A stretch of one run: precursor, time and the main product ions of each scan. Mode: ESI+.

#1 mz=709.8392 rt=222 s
peak_mz = 183.1467 185.0898 213.1206 217.1155 218.1185 266.1216 286.1360 298.1726 304.1466 323.1679 397.2402 453.2028 455.1808 496.3068 514.2806 533.3024 583.2380 620.3343
intensity = 10 9 18 100 11 10 9 31 28 18 21 9 17 21 13 10 21 10

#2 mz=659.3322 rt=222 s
peak_mz = 70.0650 143.1159 169.0952 171.1113 217.1305 218.1337 245.1106 246.1133 268.1621 316.1611 387.2346 392.1776 415.2281 489.2289 490.2319 560.2636 659.3323
intensity = 2 2 3 4 23 3 100 13 11 3 4 8 4 20 7 2 3

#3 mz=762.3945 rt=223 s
peak_mz = 136.0732 181.0953 199.1783 227.0993 227.1722 234.1061 251.1180 258.1056 279.1125 292.1254 350.1497 390.2354 421.1673 517.2952 518.2913 647.3337 648.3373 762.3978
intensity = 75 49 46 42 89 31 46 53 52 100 75 30 84 31 37 83 32 30

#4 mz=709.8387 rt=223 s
peak_mz = 183.1465 185.0894 211.1413 213.1210 217.1156 218.1177 266.1217 298.1723 304.1461 323.1673 397.2386 453.2018 455.1810 496.3062 514.2802 533.3014 583.2375 620.3321
intensity = 11 11 9 17 100 11 10 31 29 19 21 9 17 20 12 9 21 9

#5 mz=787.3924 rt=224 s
peak_mz = 131.1164 199.1051 207.0768 227.0996 228.1028 242.1473 312.1875 320.1601 340.1826 341.1848 468.2391 471.2216 546.2523 547.2550 548.2537 581.3219 712.3604 787.3921
intensity = 8 10 6 58 7 28 7 10 73 12 11 16 100 29 9 15 7 17

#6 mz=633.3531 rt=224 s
peak_mz = 86.0955 182.0796 183.1468 211.1414 212.1438 242.1458 247.1036 277.1898 292.1259 293.1118 310.1353 311.1386 324.2229 339.1983 452.2817 520.2704 521.2720 633.3521
intensity = 14 10 68 99 12 21 15 10 66 52 68 10 18 53 24 54 15 100

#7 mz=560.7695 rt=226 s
peak_mz = 120.0789 121.0818 129.1001 136.0734 182.0784 203.1148 226.1155 239.1459 240.1318 251.1181 279.1285 283.1406 284.1395 292.1255 350.1478 390.1597 404.2220 407.1882
intensity = 100 11 40 81 12 18 19 11 11 26 38 28 12 16 11 15 13 27

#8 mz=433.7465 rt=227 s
peak_mz = 70.0653 84.0435 86.0951 116.0690 126.0530 183.1460 195.1103 211.1405 217.1141 253.1621 288.1983 294.1776 305.1566 308.1928 312.1888 391.2282 409.2384 426.2649
intensity = 20 12 24 100 18 73 16 68 15 21 43 29 15 42 24 30 33 19

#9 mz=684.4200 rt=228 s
peak_mz = 147.0742 183.1468 199.1778 211.1409 227.1723 230.1094 248.1206 249.1235 294.1771 312.1876 313.1907 324.2241 361.2029 440.2442 458.2551 459.2580 571.3367 684.4204
intensity = 10 20 7 24 10 4 48 6 5 28 5 10 5 14 100 24 4 8

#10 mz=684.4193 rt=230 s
peak_mz = 147.0740 183.1466 199.1775 211.1411 227.1720 230.1106 248.1204 249.1228 294.1769 312.1877 313.1916 324.2230 361.2039 440.2436 458.2546 459.2579 571.3369 684.4193
intensity = 13 26 10 29 12 5 58 7 6 32 6 11 6 16 100 25 5 7

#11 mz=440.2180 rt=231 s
peak_mz = 70.0652 104.0511 116.0685 120.0785 129.0999 136.0732 217.1298 226.1513 227.1545 229.1511 245.1238 279.1292 320.1553 361.2185 371.2022 373.2176 389.2122 390.2142
intensity = 18 24 40 18 71 40 46 100 13 9 19 23 15 10 10 12 43 10

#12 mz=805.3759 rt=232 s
peak_mz = 203.1178 226.1151 231.1119 245.1248 261.1153 323.1661 331.1562 341.1404 358.1662 359.1699 404.1566 428.2074 429.2108 475.2298 575.2730 576.2763 624.2947 805.3781
intensity = 4 15 8 4 4 4 14 6 39 7 4 100 21 4 12 4 6 12

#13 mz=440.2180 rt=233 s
peak_mz = 70.0648 104.0514 116.0687 120.0783 129.1000 136.0733 217.1298 226.1512 227.1540 229.1511 245.1246 279.1297 320.1551 361.2176 371.2029 373.2175 389.2121 390.2136
intensity = 20 26 44 20 78 41 44 100 14 14 18 21 12 10 8 12 37 9

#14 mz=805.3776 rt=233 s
peak_mz = 203.1175 217.1312 226.1147 231.1123 245.1245 323.1658 331.1557 332.1584 358.1663 378.1779 404.1565 428.2071 429.2097 430.2126 475.2278 575.2728 576.2771 805.3788
intensity = 4 3 4 8 4 4 14 2 3 3 4 100 23 4 3 12 4 15

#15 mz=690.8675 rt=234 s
peak_mz = 70.0644 173.1262 175.1165 199.1040 201.1181 212.1009 227.0988 228.1022 298.1710 314.1310 326.1648 341.1411 427.2118 428.2287 526.2822 590.8082 591.3087 591.8068
intensity = 7 9 11 27 11 6 100 10 9 18 35 6 7 18 8 46 36 8

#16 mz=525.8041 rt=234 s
peak_mz = 70.0644 116.0677 129.1006 169.1299 185.1624 190.1196 197.1251 198.1266 213.1198 213.1529 214.1241 215.1336 226.1521 230.1086 296.1925 310.2075 312.1866 325.1825
intensity = 8 23 6 38 7 7 56 7 100 9 10 7 7 11 18 9 10 7

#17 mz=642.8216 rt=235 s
peak_mz = 120.0785 133.0583 155.0786 183.1461 198.1203 212.0995 226.1147 240.1666 243.1046 244.0892 261.1152 281.1197 299.1300 341.1400 358.1663 359.1686 488.2785 516.2732
intensity = 16 15 16 20 15 16 52 15 16 15 19 17 32 39 100 19 19 16

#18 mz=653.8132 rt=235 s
peak_mz = 120.0787 133.0582 155.0789 176.1040 183.1458 198.1206 221.1248 226.1148 231.1087 240.1666 261.1158 288.1294 299.1303 341.1402 358.1665 359.1688 380.1478 488.2794
intensity = 68 18 39 30 30 14 38 47 16 18 19 15 18 33 100 23 17 18

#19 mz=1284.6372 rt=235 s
peak_mz = 358.1662 359.1696 412.2127 471.2485 488.2787 516.2733 727.3664 769.3713 770.3753 771.3762 814.3971 909.4681 910.4627 927.4785 928.4811 929.4828 1036.5245 1284.6376
intensity = 20 3 4 3 3 5 3 32 12 3 3 7 5 33 16 5 4 100

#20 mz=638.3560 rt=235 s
peak_mz = 115.0846 120.0782 133.0581 155.0789 183.1463 198.1204 212.0997 226.1145 240.1666 243.1037 244.0887 261.1150 281.1198 299.1300 341.1399 358.1662 488.2781 516.2719
intensity = 15 18 15 19 25 19 19 60 16 18 17 20 21 34 38 100 19 15

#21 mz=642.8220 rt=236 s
peak_mz = 120.0789 133.0585 155.0787 183.1462 198.1205 212.0995 226.1146 240.1665 243.1041 244.0892 261.1147 281.1198 299.1297 341.1396 358.1662 359.1689 488.2798 516.2733
intensity = 20 18 20 24 18 22 56 16 17 16 21 20 33 38 100 18 18 15

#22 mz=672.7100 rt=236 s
peak_mz = 169.1308 185.1619 197.1246 198.1225 200.0995 201.0829 213.1562 217.1299 218.1096 226.1148 354.2068 453.2766 467.2468 552.3370 589.3054 589.8079 590.3069 590.8123
intensity = 88 100 39 23 40 38 44 42 29 56 34 42 23 25 29 21 31 21

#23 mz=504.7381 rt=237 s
peak_mz = 70.0649 116.0683 120.0785 129.0999 136.0733 167.0782 185.0888 217.1291 226.1510 227.1542 233.0910 245.1243 279.1296 320.1548 361.2188 373.2162 389.2112 390.2131
intensity = 12 27 9 57 25 55 67 53 100 15 49 23 27 13 10 10 52 12

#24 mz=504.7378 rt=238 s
peak_mz = 70.0644 116.0682 129.0999 136.0727 167.0784 185.0887 217.1296 226.1512 227.1551 233.0906 245.1240 279.1287 320.1553 371.2006 373.2154 374.6988 389.2108 390.2147
intensity = 12 31 51 23 56 61 51 100 15 45 20 24 14 9 12 10 49 12

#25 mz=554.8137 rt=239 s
peak_mz = 86.0950 129.0999 136.0715 165.0513 182.0774 183.1457 200.1350 211.1393 226.1497 247.1046 263.1345 292.1249 293.1095 310.1357 329.7127 339.1969 360.1858 476.2790
intensity = 41 100 56 21 39 38 22 32 24 23 27 69 50 32 43 21 30 49

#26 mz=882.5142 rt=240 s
peak_mz = 211.1402 230.1091 294.1759 312.1865 324.2224 331.1552 440.2430 523.2784 541.2886 542.2913 638.3394 656.3499 657.3534 666.4063 749.4430 767.4535 768.4560 882.5145
intensity = 16 15 14 29 15 17 36 25 63 17 15 100 34 24 15 71 31 88

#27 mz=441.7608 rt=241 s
peak_mz = 70.0649 86.0952 116.0683 183.1458 184.1492 185.0882 199.1035 199.1767 211.1403 212.0990 217.1144 227.1717 230.1095 294.1758 310.1348 312.1859 329.2117 440.2426
intensity = 21 64 87 100 11 10 10 52 67 13 15 15 28 44 11 34 11 15

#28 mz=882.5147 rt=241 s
peak_mz = 211.1401 230.1100 294.1767 312.1861 324.2224 331.1555 440.2432 523.2781 541.2883 542.2904 638.3395 656.3494 657.3527 666.4066 749.4402 767.4528 768.4555 882.5134
intensity = 19 17 16 27 16 19 40 24 66 18 15 100 35 23 14 67 29 80

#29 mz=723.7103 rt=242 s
peak_mz = 86.0950 120.0787 129.1011 136.0726 185.1620 233.1245 233.1599 234.1295 261.1188 261.1539 262.1198 424.1792 425.1831 495.2163 623.3077 636.6637 636.9953 637.3274
intensity = 11 56 30 21 17 100 63 14 76 18 10 26 11 17 14 11 20 11

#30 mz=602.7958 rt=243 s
peak_mz = 70.0645 104.0507 116.0685 120.0782 129.1003 169.1300 197.1249 201.1015 217.1291 226.1506 227.0981 229.0967 245.1217 326.1647 376.1617 389.2112 431.2126 441.2258
intensity = 13 35 88 21 20 21 15 23 49 69 100 22 32 27 39 29 15 17

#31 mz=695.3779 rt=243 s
peak_mz = 72.0801 86.0953 129.0997 133.0832 169.1290 173.1254 185.1615 198.1203 201.1194 213.1556 216.0931 226.1134 233.1247 261.1191 337.1799 354.2085 425.2434 524.3113
intensity = 16 23 35 18 25 30 100 21 34 51 19 53 29 24 16 40 27 27

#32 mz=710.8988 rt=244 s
peak_mz = 86.0948 129.0999 173.1253 183.1455 185.1614 200.0987 201.0860 201.1166 213.1549 218.1094 226.1151 226.1503 339.1963 340.1992 354.2079 471.2379 707.3472 708.3477
intensity = 22 22 21 17 100 33 26 27 38 20 35 33 18 16 26 19 43 32

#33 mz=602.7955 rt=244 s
peak_mz = 70.0643 104.0507 116.0680 120.0782 129.0999 136.0733 169.1299 197.1247 201.1016 217.1289 226.1505 227.0981 229.0966 245.1221 326.1650 373.2157 376.1625 389.2113
intensity = 16 39 99 24 20 14 21 17 22 47 71 100 24 29 28 14 40 31

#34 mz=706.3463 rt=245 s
peak_mz = 166.0829 183.1459 200.0991 201.1016 211.1396 229.0961 242.1448 324.1676 339.1960 342.1778 347.1646 359.2040 365.1756 410.2321 470.2346 541.2701 575.3075 706.3458
intensity = 21 22 14 25 14 32 14 12 44 50 25 12 24 20 48 30 17 100

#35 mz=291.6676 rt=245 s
peak_mz = 70.0657 86.0947 103.0513 112.0859 113.0906 115.0843 120.0784 121.0815 166.0824 183.1468 185.1011 194.1135 211.1401 217.1283 253.1606 254.1640 259.1504 270.1894
intensity = 6 8 6 13 3 7 100 7 6 3 13 8 9 5 39 5 15 5

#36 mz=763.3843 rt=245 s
peak_mz = 86.0955 120.0780 165.0986 200.1351 228.1299 229.1318 258.1030 259.0886 276.1227 341.2112 342.2146 406.1539 423.1776 424.1832 488.2734 536.2690 616.3365 763.3831
intensity = 10 14 8 10 100 11 16 14 33 48 14 9 30 8 12 8 10 20

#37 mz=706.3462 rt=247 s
peak_mz = 104.0501 166.0837 183.1461 200.1007 201.1011 211.1403 229.0962 242.1459 339.1972 342.1788 347.1652 365.1752 410.2322 470.2343 471.2365 541.2686 575.3048 706.3452
intensity = 12 32 29 18 23 22 36 15 53 57 28 32 21 52 13 28 25 100

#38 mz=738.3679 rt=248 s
peak_mz = 86.0958 115.0848 120.0780 191.1147 198.1196 219.1076 226.1136 227.1171 292.1243 293.1092 310.1332 332.1885 390.1585 407.1851 408.1876 409.1904 520.2651 738.3661
intensity = 4 5 6 4 11 13 45 4 7 7 9 3 9 100 22 4 8 8

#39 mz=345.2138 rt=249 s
peak_mz = 70.0647 86.0950 110.0689 116.0682 138.0634 166.0576 178.1301 183.1450 190.1292 223.1506 224.1532 233.1350 234.1192 235.1232 251.1451 252.1484 261.1291 279.1389
intensity = 11 9 54 48 9 49 24 5 5 41 4 15 34 5 100 12 15 10

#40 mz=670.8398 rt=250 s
peak_mz = 120.0788 136.0725 185.1609 213.1550 217.1289 226.1497 227.0985 245.1229 261.1180 337.2173 357.1434 358.1901 361.1791 483.2362 502.2652 564.7659 565.2684 624.2965
intensity = 17 100 89 77 66 18 29 31 23 20 47 35 24 20 21 36 23 17

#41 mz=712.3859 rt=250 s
peak_mz = 86.0948 120.0787 129.1006 166.0835 169.1295 185.1612 197.1226 200.0986 213.1565 226.1139 226.1519 233.1228 233.1588 237.1187 261.1177 354.2084 524.3102 584.7924
intensity = 27 49 24 54 69 100 28 20 49 52 28 45 29 37 35 46 20 23

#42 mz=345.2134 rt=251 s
peak_mz = 70.0645 86.0949 110.0688 116.0677 138.0629 166.0573 167.0595 178.1298 190.1299 223.1503 224.1531 233.1345 234.1180 235.1205 251.1445 252.1476 261.1283 279.1382
intensity = 16 12 65 54 10 52 5 23 5 40 5 18 40 5 100 14 17 10

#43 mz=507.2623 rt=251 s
peak_mz = 116.0678 194.1133 211.1388 221.1343 228.1297 234.1183 251.1441 301.1593 329.1526 331.1678 341.1548 349.1800 359.1642 377.1776 442.2348 454.2335 472.2451 490.2538
intensity = 100 25 20 15 28 83 21 26 38 43 28 26 71 24 41 16 54 16

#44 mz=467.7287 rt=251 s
peak_mz = 84.0416 86.0946 101.0689 102.0522 104.0509 120.0774 159.0731 199.1026 207.0740 209.0867 227.0959 228.1012 233.1589 261.1535 338.1306 340.1795 355.1532 389.2091
intensity = 18 39 36 17 45 98 16 32 19 26 75 17 100 42 18 18 16 48

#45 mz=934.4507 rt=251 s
peak_mz = 101.0686 227.0977 233.1597 261.1537 320.1576 340.1795 389.2104 390.2129 471.2169 546.2475 547.2500 548.2485 615.3022 674.3018 728.3821 729.3835 859.4177 934.4501
intensity = 11 31 11 14 8 46 37 8 12 100 28 9 12 9 24 9 11 43

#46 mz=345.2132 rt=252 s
peak_mz = 70.0644 86.0947 110.0688 116.0680 138.0627 166.0572 178.1298 183.1451 190.1293 223.1501 224.1528 233.1343 234.1187 235.1214 251.1446 252.1471 261.1286 279.1386
intensity = 15 13 68 54 11 55 26 6 5 45 5 17 39 5 100 14 16 11

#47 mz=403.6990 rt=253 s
peak_mz = 70.0641 110.0686 116.0684 120.0784 121.0800 141.1003 148.0563 169.0937 217.1277 219.1444 220.1495 245.1092 246.1111 247.1398 300.1637 316.1570 318.1759 365.1866
intensity = 22 7 9 100 9 17 5 14 23 45 8 33 5 26 8 5 9 6

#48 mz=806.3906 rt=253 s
peak_mz = 120.0781 169.0936 217.1287 219.1439 245.1080 246.1117 247.1381 316.1573 318.1736 392.1744 415.2246 489.2234 490.2258 534.2949 560.2588 561.2633 562.2871 806.3900
intensity = 7 8 15 9 100 12 11 9 9 10 6 39 11 5 14 4 9 13

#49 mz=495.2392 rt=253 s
peak_mz = 84.0429 86.0947 120.0779 130.0475 148.0559 181.0918 183.1453 199.1031 200.1349 209.0882 227.0983 228.1272 241.0752 259.0870 325.1745 391.1900 436.2036 454.2215
intensity = 13 22 100 21 28 21 19 14 26 23 14 27 20 14 18 23 14 22

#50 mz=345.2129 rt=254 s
peak_mz = 70.0644 86.0950 110.0687 116.0678 138.0627 166.0571 178.1296 183.1456 190.1300 223.1500 224.1523 233.1343 234.1185 235.1212 251.1442 252.1470 261.1288 279.1389
intensity = 17 13 68 54 11 54 25 5 6 42 5 17 39 5 100 13 16 11

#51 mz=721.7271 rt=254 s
peak_mz = 120.0782 166.0825 169.1289 185.1605 197.1235 198.1212 213.1552 219.1429 226.1138 237.1177 310.2044 347.1646 354.2056 453.2722 552.3367 590.3061 688.3610 695.3734
intensity = 59 99 69 100 40 17 57 18 51 53 24 18 39 33 30 22 20 17

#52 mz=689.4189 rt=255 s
peak_mz = 110.0689 166.0569 183.1445 211.1391 223.1499 229.1495 234.1182 251.1441 252.1479 324.2213 326.2002 364.2260 365.2292 376.1896 439.2825 574.3560 575.3610 689.4185
intensity = 5 12 15 32 14 11 12 98 15 7 23 100 21 14 17 16 6 34

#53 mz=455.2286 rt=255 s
peak_mz = 84.0433 86.0947 101.0686 102.0526 116.0678 120.0777 121.0812 136.0721 181.0924 227.0966 233.1596 234.1629 249.1532 258.1028 261.1538 262.1568 292.1227 374.2354
intensity = 19 24 11 11 71 100 12 80 17 33 98 15 22 11 73 14 17 18

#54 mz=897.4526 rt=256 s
peak_mz = 136.0719 185.1605 213.1545 217.1281 226.1129 245.1224 261.1148 341.1378 358.1638 359.1668 376.2142 587.2902 709.3475 709.8500 710.3503 790.8782 791.3773 897.4528
intensity = 26 23 35 17 26 11 14 13 100 17 12 9 24 18 9 14 12 37

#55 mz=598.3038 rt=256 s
peak_mz = 70.0645 86.0950 116.0678 120.0780 133.0579 136.0724 185.1601 213.1550 217.1280 226.1126 233.1227 245.1231 251.1448 261.1151 337.2162 341.1372 358.1626 555.7604
intensity = 19 22 19 26 42 100 95 66 69 42 18 25 17 32 21 44 35 19

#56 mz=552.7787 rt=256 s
peak_mz = 86.0952 120.0779 155.1142 203.1162 217.1286 219.1301 226.1128 231.1109 245.1227 295.1355 313.1440 323.1632 392.1842 393.1842 410.1937 481.2659 491.2497 509.2596
intensity = 24 39 53 100 19 32 25 54 18 27 25 34 57 17 52 21 24 22

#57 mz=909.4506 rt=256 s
peak_mz = 227.0976 233.1595 258.1026 261.1535 292.1222 355.1529 373.1636 374.2351 405.2038 421.1619 534.2430 536.2230 537.2946 665.3496 666.3504 794.3896 795.3926 909.4487
intensity = 18 28 35 96 48 23 38 86 34 58 25 23 25 39 19 100 51 81

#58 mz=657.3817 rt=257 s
peak_mz = 126.0516 169.1294 171.1449 195.1078 197.1235 199.1391 263.1326 264.1356 298.2050 360.1831 361.1860 362.1889 395.2559 459.2494 657.3807
intensity = 2 2 7 3 4 14 41 7 3 100 24 3 2 5 2

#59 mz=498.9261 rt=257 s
peak_mz = 70.0642 120.0777 121.0811 129.0986 141.0987 169.0927 186.1187 199.1028 217.1282 219.1437 220.1466 227.0968 245.1220 247.1378 258.1384 326.1615 461.2615 467.2458
intensity = 7 100 10 29 15 16 14 13 30 40 7 25 13 18 8 11 10 8

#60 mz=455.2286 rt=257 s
peak_mz = 84.0430 86.0948 102.0540 116.0684 120.0777 129.0992 136.0732 181.0940 227.0957 233.1590 234.1625 241.0763 249.1529 258.1028 261.1527 262.1562 292.1215 374.2348
intensity = 15 15 15 75 100 11 71 22 32 99 14 12 16 12 89 17 18 21

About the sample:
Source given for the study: food metagenome
Mass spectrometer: maXis
Preparation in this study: Ethanol extraction of food samples; C18 reversed-phase UHPLC on a Bruker maXis Impact, positive-mode LC-MS/MS.
Extract: ethanol
Method: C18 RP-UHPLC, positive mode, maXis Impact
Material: Formula (go max)
Food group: Infant_formula_NFS
Dataset: GFOP - Food - Plate15 grain
